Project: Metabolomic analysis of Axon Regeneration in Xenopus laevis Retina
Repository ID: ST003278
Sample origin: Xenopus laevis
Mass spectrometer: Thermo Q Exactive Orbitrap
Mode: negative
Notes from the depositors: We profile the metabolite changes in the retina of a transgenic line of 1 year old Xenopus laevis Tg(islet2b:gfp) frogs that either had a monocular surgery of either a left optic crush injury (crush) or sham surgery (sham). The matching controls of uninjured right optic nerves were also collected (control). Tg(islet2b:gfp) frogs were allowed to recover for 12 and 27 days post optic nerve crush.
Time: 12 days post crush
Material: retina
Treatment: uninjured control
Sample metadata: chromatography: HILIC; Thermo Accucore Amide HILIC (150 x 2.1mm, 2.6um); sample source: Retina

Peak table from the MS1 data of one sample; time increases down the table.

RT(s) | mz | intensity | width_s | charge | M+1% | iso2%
31 | 138.0046 | 2.4e4 | 9 | - | - | -
31 | 135.9700 | 2.3e4 | 6 | - | - | -
31 | 191.8545 | 2.2e4 | 4 | - | - | -
31 | 258.9160 | 2.0e4 | 7 | - | - | -
31 | 260.1405 | 1.9e4 | 7 | - | - | -
31 | 234.7614 | 1.9e4 | 4 | - | - | -
31 | 193.8149 | 1.8e4 | 18 | - | - | -
31 | 108.9344 | 1.8e4 | 6 | - | - | -
31 | 100.9038 | 1.8e4 | 14 | - | - | -
31 | 214.8796 | 1.7e4 | 6 | - | - | -
31 | 102.9556 | 1.7e4 | 6 | - | - | -
31 | 127.8963 | 1.6e4 | 8 | - | - | -
31 | 232.1089 | 1.5e4 | 22 | - | - | -
31 | 231.8290 | 1.5e4 | 24 | - | - | -
31 | 197.8893 | 1.4e4 | 8 | - | - | -
31 | 139.8960 | 1.4e4 | 23 | - | - | -
31 | 256.0495 | 1.4e4 | 7 | - | - | -
31 | 146.9074 | 1.4e4 | 24 | - | - | -
31 | 188.9325 | 1.4e4 | 8 | - | - | -
31 | 264.9346 | 1.4e4 | 6 | - | - | -
31 | 186.0013 | 1.4e4 | 9 | - | - | -
31 | 146.9650 | 1.3e4 | 6 | - | - | -
31 | 384.9358 | 1.3e4 | 5 | - | - | -
31 | 316.7266 | 1.3e4 | 20 | - | - | -
31 | 233.8273 | 1.3e4 | 24 | - | - | -
31 | 185.8651 | 1.2e4 | 7 | - | - | -
31 | 170.9434 | 1.1e4 | 6 | - | - | -
31 | 246.1247 | 1.1e4 | 23 | - | - | -
31 | 119.9459 | 1.1e4 | 6 | - | - | -
31 | 126.8799 | 1.1e4 | 7 | - | - | -
31 | 179.9021 | 1.1e4 | 12 | - | - | -
31 | 180.8129 | 1.1e4 | 5 | - | - | -
31 | 128.8771 | 1.1e4 | 4 | - | - | -
31 | 253.7727 | 1.0e4 | 4 | - | - | -
31 | 267.7482 | 1.0e4 | 29 | - | - | -
31 | 236.7588 | 9.8e3 | 7 | - | - | -
31 | 207.9181 | 9.8e3 | 9 | - | - | -
31 | 228.9937 | 9.8e3 | 15 | - | - | -
31 | 248.8870 | 9.6e3 | 6 | - | - | -
31 | 156.8766 | 9.4e3 | 14 | - | - | -
31 | 255.7707 | 9.3e3 | 5 | - | - | -
31 | 249.0992 | 9.2e3 | 10 | - | - | -
31 | 197.9628 | 8.3e3 | 12 | - | - | -
31 | 332.9222 | 8.3e3 | 8 | - | - | -
31 | 169.8732 | 8.3e3 | 5 | - | - | -
31 | 156.9956 | 8.2e3 | 9 | - | - | -
31 | 263.1150 | 8.2e3 | 9 | - | - | -
31 | 314.1123 | 7.9e3 | 17 | - | - | -
31 | 174.8641 | 7.6e3 | 5 | - | - | -
31 | 148.9053 | 7.4e3 | 4 | - | - | -
31 | 257.8192 | 7.3e3 | 8 | - | - | -
31 | 216.8767 | 6.9e3 | 8 | - | - | -
31 | 117.0182 | 6.9e3 | 8 | - | - | -
31 | 335.8622 | 6.7e3 | 12 | - | - | -
31 | 339.2000 | 6.7e3 | 8 | - | - | -
31 | 225.8971 | 6.5e3 | 7 | - | - | -
31 | 134.8225 | 6.4e3 | 18 | - | - | -
31 | 306.7726 | 6.3e3 | 5 | - | - | -
31 | 257.7679 | 6.3e3 | 6 | - | - | -
31 | 287.1515 | 6.3e3 | 13 | - | - | -
31 | 257.9192 | 5.9e3 | 4 | - | - | -
31 | 189.8371 | 5.9e3 | 9 | - | - | -
31 | 209.0613 | 5.7e3 | 18 | - | - | -
31 | 141.8671 | 5.7e3 | 7 | - | - | -
31 | 155.8703 | 5.7e3 | 5 | - | - | -
31 | 214.8324 | 5.4e3 | 22 | - | - | -
31 | 104.9527 | 5.4e3 | 9 | - | - | -
31 | 87.7146 | 5.4e3 | 9 | - | - | -
31 | 306.9195 | 5.3e3 | 4 | - | - | -
31 | 238.8582 | 5.3e3 | 12 | - | - | -
31 | 168.8748 | 5.1e3 | 4 | - | - | -
31 | 311.9557 | 5.1e3 | 7 | - | - | -
31 | 194.9238 | 5.0e3 | 14 | - | - | -
31 | 423.2228 | 5.0e3 | 8 | - | - | -
31 | 350.0079 | 4.9e3 | 9 | - | - | -
31 | 161.8643 | 4.9e3 | 21 | - | - | -
31 | 138.0186 | 4.8e3 | 14 | - | - | -
31 | 789.4340 | 4.7e3 | 13 | - | - | -
31 | 498.7841 | 4.6e3 | 5 | - | - | -
31 | 134.8487 | 4.5e3 | 13 | - | - | -
31 | 318.0872 | 4.3e3 | 7 | - | - | -
31 | 318.7983 | 4.2e3 | 9 | - | - | -
31 | 191.8889 | 4.2e3 | 37 | - | - | -
31 | 400.9095 | 4.2e3 | 9 | - | - | -
31 | 201.8211 | 4.1e3 | 12 | - | - | -
31 | 250.8841 | 4.1e3 | 9 | - | - | -
31 | 182.8099 | 4.0e3 | 20 | - | - | -
31 | 224.0771 | 3.9e3 | 34 | - | - | -
31 | 134.8474 | 3.9e3 | 12 | - | - | -
31 | 386.8416 | 3.9e3 | 5 | - | - | -
31 | 228.8293 | 3.8e3 | 16 | - | - | -
31 | 348.0102 | 3.8e3 | 13 | - | - | -
31 | 236.0806 | 3.7e3 | 8 | - | - | -
31 | 172.1098 | 3.4e3 | 19 | - | - | -
31 | 179.8831 | 3.4e3 | 8 | - | - | -
31 | 172.0634 | 3.2e3 | 10 | - | - | -
31 | 87.7171 | 3.2e3 | 25 | - | - | -
31 | 201.8969 | 3.2e3 | 20 | - | - | -
31 | 321.9766 | 3.1e3 | 10 | - | - | -
32 | 336.8591 | 1.5e4 | 5 | - | - | -
